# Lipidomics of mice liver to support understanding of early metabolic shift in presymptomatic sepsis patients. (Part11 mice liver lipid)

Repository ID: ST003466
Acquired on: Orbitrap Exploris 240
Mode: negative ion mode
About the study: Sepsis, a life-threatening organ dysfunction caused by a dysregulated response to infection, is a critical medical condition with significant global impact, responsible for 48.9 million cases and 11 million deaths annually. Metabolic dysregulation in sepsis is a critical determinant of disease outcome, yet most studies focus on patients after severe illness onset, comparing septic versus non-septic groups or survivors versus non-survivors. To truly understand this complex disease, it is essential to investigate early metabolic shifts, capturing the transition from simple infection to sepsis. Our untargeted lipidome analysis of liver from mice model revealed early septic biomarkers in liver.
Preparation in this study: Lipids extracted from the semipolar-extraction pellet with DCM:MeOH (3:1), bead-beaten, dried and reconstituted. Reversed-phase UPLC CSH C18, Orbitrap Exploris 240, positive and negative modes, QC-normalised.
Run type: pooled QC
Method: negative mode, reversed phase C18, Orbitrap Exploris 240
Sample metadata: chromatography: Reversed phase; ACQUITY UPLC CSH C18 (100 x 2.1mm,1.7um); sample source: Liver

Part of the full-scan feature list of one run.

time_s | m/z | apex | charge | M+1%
123 | 672.026 | 1.9e6 | - | -
124 | 659.999 | 2.6e6 | - | -
129 | 206.973 | 3.2e6 | 1 | 4
129 | 595.101 | 3.1e6 | 1 | 57
129 | 454.134 | 3.0e6 | 1 | 22
130 | 445.238 | 4.5e6 | 1 | 22
130 | 371.066 | 3.6e6 | 1 | 30
130 | 507.121 | 3.6e6 | 1 | 39
130 | 667.533 | 3.2e6 | 1 | 39
130 | 223.028 | 6.0e6 | - | -
132 | 567.088 | 1.9e7 | 1 | 51
132 | 521.082 | 5.2e6 | 1 | 46
133 | 557.059 | 3.4e6 | 1 | 46
133 | 635.075 | 2.8e6 | 1 | 48
134 | 637.050 | 4.0e6 | 1 | 53
134 | 651.104 | 3.5e6 | 1 | 51
136 | 671.099 | 6.2e6 | 1 | 62
136 | 787.066 | 3.2e6 | 1 | 73
137 | 653.079 | 2.2e6 | 1 | 53
139 | 585.980 | 4.3e6 | 1 | 44
140 | 577.085 | 3.6e7 | 1 | 45
140 | 596.009 | 3.6e6 | 1 | 49
140 | 976.150 | 2.2e6 | - | -
140 | 549.089 | 2.1e6 | 1 | 46
140 | 202.079 | 1.8e7 | 1 | 12
140 | 501.087 | 3.0e6 | 1 | 32
140 | 201.071 | 3.0e6 | - | -
140 | 524.112 | 2.3e6 | - | -
140 | 948.198 | 1.9e6 | 1 | 83
141 | 461.116 | 6.0e8 | 1 | 43
141 | 507.121 | 3.2e8 | 1 | 44
141 | 497.093 | 2.2e7 | 1 | 39
141 | 923.239 | 1.8e7 | 1 | 90
141 | 465.110 | 1.4e7 | 1 | 28
141 | 389.076 | 5.5e6 | 1 | 32
141 | 575.109 | 4.7e6 | 1 | 49
141 | 203.087 | 4.4e6 | - | -
141 | 417.072 | 2.8e6 | - | -
141 | 977.150 | 2.3e6 | 1 | 93
141 | 203.074 | 2.1e6 | - | -
142 | 811.319 | 2.8e6 | 1 | 48
142 | 304.914 | 2.0e6 | - | -
144 | 671.099 | 6.6e6 | 1 | 60
144 | 717.105 | 4.0e6 | 1 | 52
145 | 623.090 | 7.7e6 | 1 | 46
145 | 651.104 | 6.3e6 | 1 | 50
155 | 607.059 | 2.3e6 | 1 | 47
167 | 206.973 | 2.5e6 | - | -
168 | 651.104 | 3.7e6 | 1 | 55
172 | 734.018 | 2.7e6 | 1 | 50
172 | 744.047 | 2.3e6 | 1 | 62
174 | 645.130 | 9.4e6 | 1 | 58
174 | 729.120 | 2.7e6 | 1 | 33
175 | 313.078 | 2.4e8 | 1 | 25
175 | 655.159 | 1.2e8 | 1 | 58
175 | 239.060 | 4.2e7 | - | -
175 | 297.047 | 2.4e7 | - | -
175 | 223.028 | 2.3e7 | - | -
175 | 387.097 | 1.9e7 | 1 | 31
175 | 240.059 | 5.6e6 | 1 | 14
175 | 298.046 | 5.0e6 | - | -
175 | 241.056 | 4.9e6 | - | -
175 | 1289.277 | 4.5e6 | 1 | 113
175 | 681.155 | 3.5e6 | - | -
175 | 299.043 | 3.3e6 | 1 | 17
175 | 682.156 | 2.7e6 | - | -
175 | 683.154 | 2.1e6 | 1 | 38
175 | 224.027 | 2.8e6 | - | -
175 | 203.087 | 2.4e6 | - | -
175 | 225.025 | 2.4e6 | - | -
176 | 202.079 | 7.5e6 | 1 | 15
177 | 725.122 | 3.4e7 | 1 | 58
177 | 745.118 | 2.2e6 | 1 | 73
181 | 595.101 | 8.7e6 | 1 | 52
187 | 595.101 | 4.4e6 | 1 | 57
187 | 223.028 | 4.4e6 | - | -
187 | 745.118 | 3.0e6 | 1 | 72
187 | 206.973 | 2.2e6 | - | -
187 | 655.068 | 1.9e6 | 1 | 61
188 | 473.270 | 3.1e6 | 1 | 30
188 | 723.595 | 5.1e6 | 1 | 43
190 | 581.140 | 1.2e7 | 1 | 52
190 | 671.099 | 3.4e6 | 1 | 61
190 | 641.107 | 1.1e7 | 1 | 55
190 | 373.045 | 3.0e6 | - | -
193 | 665.137 | 4.3e6 | 1 | 51
193 | 727.123 | 2.6e6 | 1 | 38
194 | 521.082 | 2.9e7 | 1 | 40
194 | 611.133 | 1.0e7 | 1 | 62
194 | 647.109 | 5.8e6 | 1 | 55
194 | 681.096 | 4.5e6 | 1 | 56
194 | 657.137 | 3.2e6 | 1 | 56
194 | 567.088 | 2.3e6 | 1 | 47
195 | 581.140 | 1.7e7 | 1 | 49
195 | 670.028 | 9.3e6 | 1 | 64
195 | 659.999 | 5.3e6 | 1 | 56
195 | 680.057 | 5.2e6 | 1 | 45
195 | 663.995 | 1.9e6 | 1 | 49
196 | 445.084 | 2.0e8 | 1 | 43
196 | 651.103 | 3.9e7 | 1 | 52
196 | 535.134 | 2.2e7 | 1 | 47
196 | 571.111 | 1.3e7 | 1 | 51
196 | 202.079 | 5.3e6 | 1 | 10
196 | 449.079 | 5.2e6 | 1 | 23
205 | 621.111 | 2.4e6 | 1 | 50
207 | 521.082 | 2.7e7 | 1 | 49
207 | 725.124 | 1.1e7 | 1 | 61
207 | 611.133 | 8.0e6 | 1 | 55
207 | 647.108 | 4.5e6 | 1 | 54
207 | 567.088 | 2.8e6 | 1 | 42
207 | 674.128 | 2.4e6 | 1 | 56
207 | 657.137 | 2.0e6 | 1 | 48
207 | 727.099 | 1.4e7 | 1 | 57
207 | 746.024 | 2.6e6 | 1 | 60
207 | 737.993 | 2.5e6 | 1 | 45
207 | 735.996 | 2.0e6 | 1 | 58
214 | 681.078 | 3.9e6 | 1 | 51
217 | 621.111 | 2.5e6 | 1 | 46
222 | 818.066 | 3.0e6 | 1 | 65
222 | 808.037 | 2.7e6 | 1 | 70
223 | 801.140 | 1.4e7 | 1 | 44
223 | 810.034 | 3.2e6 | 1 | 44
224 | 202.079 | 1.3e7 | 1 | 12
224 | 865.502 | 3.1e6 | 1 | 54
224 | 201.071 | 2.0e6 | - | -
224 | 507.121 | 1.8e6 | 1 | 43
224 | 729.178 | 2.9e8 | 1 | 64
224 | 313.078 | 1.6e8 | 1 | 21
224 | 239.060 | 1.0e8 | - | -
224 | 387.097 | 6.5e7 | 1 | 32
224 | 223.028 | 4.3e7 | - | -
224 | 719.149 | 1.7e7 | 1 | 62
224 | 240.059 | 1.4e7 | 1 | 7
224 | 297.047 | 1.4e7 | - | -
224 | 241.056 | 1.1e7 | - | -
224 | 755.174 | 5.8e6 | 1 | 74
224 | 224.027 | 5.7e6 | 1 | 10
224 | 1437.316 | 4.8e6 | 1 | 113
224 | 225.025 | 3.7e6 | - | -
224 | 203.087 | 3.0e6 | - | -
224 | 298.046 | 2.8e6 | - | -
225 | 799.141 | 2.3e7 | 1 | 66
226 | 447.064 | 7.0e6 | 1 | 43
226 | 519.103 | 2.5e7 | 1 | 48
226 | 357.013 | 3.4e6 | - | -
227 | 669.120 | 5.0e6 | 1 | 63
228 | 725.121 | 2.2e6 | 1 | 58
232 | 595.101 | 5.5e6 | 1 | 53
232 | 755.115 | 4.8e6 | 1 | 65
236 | 715.126 | 3.4e6 | 1 | 64
241 | 803.104 | 2.1e6 | 1 | 76
241 | 595.101 | 2.1e7 | 1 | 55
241 | 721.127 | 3.8e6 | 1 | 69
241 | 731.066 | 2.2e6 | 1 | 74
242 | 755.115 | 5.1e6 | 1 | 67
247 | 223.028 | 2.5e6 | - | -
249 | 739.156 | 9.5e6 | 1 | 57
255 | 800.142 | 3.1e6 | 1 | 80
260 | 673.098 | 5.0e6 | - | -
262 | 905.113 | 5.7e6 | 1 | 76
262 | 916.007 | 1.9e6 | 1 | 58
264 | 743.139 | 7.4e7 | 1 | 73
264 | 803.105 | 5.0e6 | 1 | 76
264 | 831.112 | 3.1e6 | 1 | 73
264 | 789.144 | 2.7e6 | 1 | 75
264 | 671.099 | 1.1e7 | 1 | 57
264 | 674.098 | 2.2e6 | 1 | 49
265 | 202.079 | 2.8e6 | 1 | 13
266 | 1097.201 | 2.9e6 | 1 | 89
266 | 1187.251 | 2.7e6 | 1 | 113
266 | 639.127 | 2.5e6 | 1 | 61
266 | 727.102 | 3.4e6 | 1 | 55
266 | 593.122 | 2.1e6 | 1 | 61
267 | 755.096 | 1.4e7 | 1 | 62
267 | 763.992 | 2.2e6 | 1 | 60
271 | 206.973 | 1.9e6 | - | -
277 | 829.134 | 2.7e6 | 1 | 72
284 | 884.053 | 2.6e6 | 1 | 76
284 | 883.057 | 1.8e6 | - | -
285 | 803.196 | 3.5e8 | 1 | 73
285 | 240.059 | 3.9e7 | 1 | 8
285 | 387.097 | 3.2e7 | 1 | 30
285 | 241.056 | 2.8e7 | - | -
285 | 202.079 | 1.6e7 | 1 | 9
285 | 225.025 | 1.2e7 | - | -
285 | 297.047 | 5.5e6 | 1 | 25
285 | 203.087 | 3.8e6 | - | -
285 | 201.071 | 1.9e6 | - | -
285 | 239.060 | 2.7e8 | - | -
285 | 223.028 | 1.2e8 | - | -
285 | 313.078 | 5.1e7 | 1 | 24
285 | 793.168 | 1.7e7 | 1 | 77
285 | 224.027 | 1.6e7 | 1 | 10
285 | 820.186 | 2.6e6 | 1 | 66
286 | 873.159 | 1.8e7 | 1 | 80
286 | 829.193 | 6.9e6 | 1 | 69
290 | 882.056 | 2.0e6 | - | -
294 | 789.144 | 7.8e7 | 1 | 69
294 | 671.099 | 5.2e7 | 1 | 62
294 | 743.139 | 4.6e7 | 1 | 72
294 | 699.095 | 2.0e6 | 1 | 44
295 | 905.113 | 9.8e6 | 1 | 71
295 | 779.116 | 3.6e6 | 1 | 72
295 | 877.113 | 1.9e6 | - | -
296 | 914.009 | 2.0e6 | 1 | 64
309 | 695.130 | 8.9e6 | 1 | 58
311 | 206.973 | 1.9e6 | - | -
315 | 824.544 | 2.4e6 | 1 | 55
316 | 878.032 | 4.8e6 | - | -
317 | 743.139 | 2.1e8 | 1 | 71
317 | 202.079 | 5.7e6 | 1 | 10
317 | 870.001 | 4.2e6 | 1 | 60
317 | 811.127 | 2.1e6 | 1 | 67
317 | 744.175 | 2.0e6 | 1 | 72
317 | 831.112 | 1.8e6 | - | -
317 | 859.104 | 1.8e7 | 1 | 73
317 | 779.115 | 1.7e7 | 1 | 68
317 | 857.131 | 1.0e7 | 1 | 68
317 | 806.134 | 1.0e7 | 1 | 68
317 | 789.144 | 7.0e6 | 1 | 57
317 | 880.030 | 4.5e6 | 1 | 60
317 | 868.003 | 3.5e6 | 1 | 73
319 | 879.033 | 3.7e6 | - | -
319 | 888.063 | 1.9e6 | 1 | 67
321 | 806.497 | 2.2e6 | 1 | 49
321 | 848.544 | 2.1e6 | 1 | 57
324 | 893.155 | 1.5e7 | 1 | 82
324 | 813.174 | 1.1e7 | 1 | 67
324 | 803.105 | 4.2e6 | 1 | 66
324 | 1009.127 | 2.4e6 | 1 | 84
324 | 931.130 | 2.3e6 | 1 | 71
324 | 929.132 | 2.1e6 | 1 | 84
324 | 1007.148 | 1.9e6 | 1 | 89
331 | 857.518 | 8.2e6 | 1 | 48
332 | 743.139 | 3.9e7 | 1 | 74
332 | 779.115 | 5.3e6 | 1 | 65
332 | 857.132 | 4.2e6 | 1 | 70
332 | 806.136 | 3.0e6 | 1 | 77
332 | 859.106 | 1.5e7 | 1 | 73
332 | 878.032 | 3.6e6 | 1 | 75
332 | 870.001 | 2.5e6 | 1 | 57
333 | 868.003 | 1.9e6 | 1 | 70
339 | 1009.126 | 4.4e6 | 1 | 88
340 | 893.155 | 1.3e7 | 1 | 83
340 | 874.560 | 5.5e6 | 1 | 56
340 | 1007.148 | 2.7e6 | 1 | 90
340 | 206.973 | 2.8e6 | - | -
341 | 883.534 | 5.0e6 | 1 | 51
342 | 760.492 | 2.9e6 | 1 | 48
343 | 789.144 | 2.6e6 | 1 | 69
343 | 833.518 | 2.2e6 | 1 | 51
343 | 824.544 | 2.1e6 | 1 | 52
344 | 829.115 | 4.0e6 | 1 | 70
345 | 863.163 | 3.2e6 | 1 | 83
345 | 817.157 | 2.0e6 | 1 | 76
348 | 1007.148 | 2.9e6 | 1 | 82
349 | 893.156 | 1.9e7 | 1 | 86
349 | 1009.125 | 8.0e6 | 1 | 81
349 | 956.151 | 2.0e6 | 1 | 87
349 | 803.105 | 6.9e6 | 1 | 75
349 | 929.132 | 3.0e6 | 1 | 74
352 | 769.149 | 4.5e6 | 1 | 63
356 | 806.135 | 3.7e6 | 1 | 69
357 | 789.144 | 3.9e7 | 1 | 72
357 | 859.105 | 1.7e7 | 1 | 72
357 | 779.116 | 1.1e7 | 1 | 74
357 | 1488.286 | 2.2e6 | 1 | 107
358 | 743.139 | 3.8e7 | 1 | 70
358 | 857.131 | 1.0e7 | 1 | 75
358 | 800.544 | 8.4e6 | 1 | 47
358 | 878.032 | 4.7e6 | 1 | 79
358 | 870.001 | 4.3e6 | 1 | 62
358 | 868.003 | 3.6e6 | 1 | 74
362 | 845.146 | 5.7e6 | 1 | 68
363 | 850.560 | 8.1e6 | 1 | 53
363 | 797.165 | 6.2e6 | 1 | 70
363 | 786.507 | 4.1e6 | 1 | 55
363 | 719.149 | 3.0e6 | 1 | 63
363 | 746.170 | 1.9e6 | 1 | 65
364 | 968.101 | 1.9e6 | 1 | 54
365 | 611.133 | 1.8e7 | 1 | 57
365 | 593.122 | 6.2e6 | 1 | 50
365 | 824.544 | 3.1e6 | 1 | 51
366 | 729.178 | 1.8e8 | 1 | 65
366 | 521.082 | 2.6e7 | 1 | 44
366 | 950.177 | 7.1e6 | 1 | 64
366 | 202.079 | 9.9e6 | 1 | 14
367 | 203.087 | 2.3e6 | - | -
367 | 947.178 | 2.1e7 | 1 | 81
367 | 225.025 | 9.6e6 | - | -
367 | 903.211 | 4.7e6 | 1 | 78
367 | 894.205 | 4.3e6 | 1 | 85
367 | 803.104 | 2.7e6 | - | -
367 | 736.493 | 2.4e6 | 1 | 47
368 | 239.060 | 1.9e8 | - | -
368 | 313.078 | 8.7e7 | 1 | 22
368 | 241.056 | 1.8e7 | - | -
368 | 867.187 | 1.7e7 | 1 | 74
368 | 297.047 | 9.6e6 | 1 | 22
368 | 959.073 | 1.9e6 | 1 | 58
369 | 877.215 | 3.1e8 | 1 | 85
369 | 223.028 | 8.8e7 | - | -
369 | 240.059 | 2.5e7 | 1 | 9
369 | 387.097 | 8.4e6 | 1 | 28
369 | 939.160 | 3.7e6 | 1 | 93
369 | 224.027 | 1.2e7 | 1 | 9
369 | 804.107 | 2.1e6 | 1 | 74
370 | 893.155 | 7.9e6 | 1 | 79
371 | 958.072 | 2.2e6 | - | -
375 | 746.167 | 5.9e6 | 1 | 65
376 | 719.149 | 2.2e7 | 1 | 63
377 | 683.172 | 5.6e7 | 1 | 64
377 | 1367.351 | 2.1e6 | 1 | 110
377 | 729.178 | 3.1e8 | 1 | 64
377 | 593.122 | 1.3e8 | 1 | 57
377 | 521.082 | 1.1e7 | 1 | 47
377 | 639.127 | 3.0e6 | 1 | 53
378 | 611.133 | 6.5e6 | 1 | 57
379 | 826.560 | 1.7e7 | 1 | 50
379 | 797.165 | 1.2e7 | 1 | 70
379 | 799.140 | 1.1e7 | 1 | 68
379 | 727.108 | 4.6e6 | 1 | 62
380 | 817.157 | 8.6e6 | 1 | 81
380 | 894.156 | 4.0e6 | 1 | 88
381 | 818.066 | 4.9e6 | 1 | 66
381 | 828.094 | 3.2e6 | 1 | 75
381 | 808.036 | 2.0e6 | 1 | 72
382 | 933.125 | 2.1e6 | 1 | 80
383 | 712.492 | 1.9e6 | 1 | 43
385 | 206.973 | 2.2e6 | 1 | 5
389 | 755.174 | 2.9e6 | 1 | 56
390 | 719.149 | 1.8e7 | - | -
390 | 762.507 | 3.5e6 | 1 | 58
390 | 724.144 | 2.0e6 | 1 | 45
390 | 722.147 | 7.8e6 | - | -
390 | 746.168 | 7.0e6 | 1 | 65
391 | 799.139 | 3.1e7 | 1 | 71
391 | 661.109 | 2.9e6 | 1 | 50
391 | 751.159 | 2.4e6 | 1 | 46
391 | 567.089 | 2.3e6 | 1 | 35
392 | 683.172 | 1.1e8 | 1 | 68
392 | 521.082 | 6.7e6 | 1 | 48
392 | 594.098 | 6.5e6 | - | -
392 | 595.095 | 4.2e6 | - | -
392 | 594.074 | 3.5e6 | - | -
392 | 594.060 | 3.2e6 | - | -
392 | 595.072 | 2.7e6 | - | -
392 | 595.058 | 2.3e6 | - | -
392 | 593.122 | 6.8e8 | 1 | 56
392 | 639.127 | 4.9e7 | 1 | 58
392 | 721.147 | 1.4e7 | - | -
392 | 720.150 | 1.2e7 | - | -
392 | 818.066 | 8.0e6 | 1 | 78
392 | 808.037 | 4.1e6 | 1 | 68
393 | 202.079 | 9.0e6 | 1 | 12
393 | 594.185 | 2.7e6 | - | -
393 | 203.087 | 2.2e6 | - | -
394 | 723.145 | 4.6e6 | - | -
394 | 800.545 | 3.1e6 | - | -
395 | 828.094 | 9.9e6 | 1 | 77
395 | 797.165 | 7.9e6 | 1 | 67
398 | 546.189 | 2.1e6 | 1 | 37
401 | 206.973 | 6.9e6 | - | -
403 | 747.565 | 3.7e6 | 1 | 46
404 | 939.161 | 8.3e6 | 1 | 83
404 | 877.215 | 3.1e6 | 1 | 84
405 | 239.060 | 3.1e6 | - | -
405 | 223.028 | 2.3e6 | - | -
405 | 313.078 | 2.0e6 | 1 | 22
405 | 817.158 | 1.1e7 | 1 | 81
405 | 727.108 | 6.0e6 | 1 | 74
406 | 738.507 | 4.1e6 | 1 | 45
406 | 980.517 | 2.2e6 | - | -
407 | 850.560 | 7.5e7 | 1 | 54
407 | 918.547 | 4.0e6 | 1 | 54
409 | 893.155 | 2.3e7 | 1 | 84
409 | 803.105 | 7.7e6 | 1 | 71
412 | 1007.148 | 2.7e6 | 1 | 80
419 | 876.575 | 1.2e7 | 1 | 56
420 | 834.529 | 4.8e6 | 1 | 55
429 | 887.193 | 1.2e7 | 1 | 72
429 | 776.544 | 3.7e6 | 1 | 46
433 | 817.158 | 3.2e6 | 1 | 78
434 | 885.549 | 4.6e7 | 1 | 51
437 | 223.028 | 2.3e6 | - | -
437 | 826.560 | 5.0e7 | 1 | 51
438 | 762.508 | 6.8e7 | 1 | 49
439 | 803.196 | 2.3e6 | 1 | 79
440 | 894.547 | 2.0e6 | 1 | 48
440 | 830.494 | 2.2e6 | 1 | 54
444 | 206.973 | 5.0e6 | 1 | 5
447 | 896.187 | 2.9e6 | 1 | 80
447 | 932.104 | 2.6e6 | 1 | 79
448 | 869.165 | 9.6e6 | 1 | 80
448 | 903.152 | 5.5e6 | 1 | 72
449 | 852.575 | 1.2e7 | 1 | 65
449 | 947.181 | 9.2e6 | 1 | 86
450 | 788.523 | 2.0e7 | 1 | 49
450 | 810.528 | 4.2e6 | 1 | 55
450 | 743.140 | 3.1e8 | 1 | 70
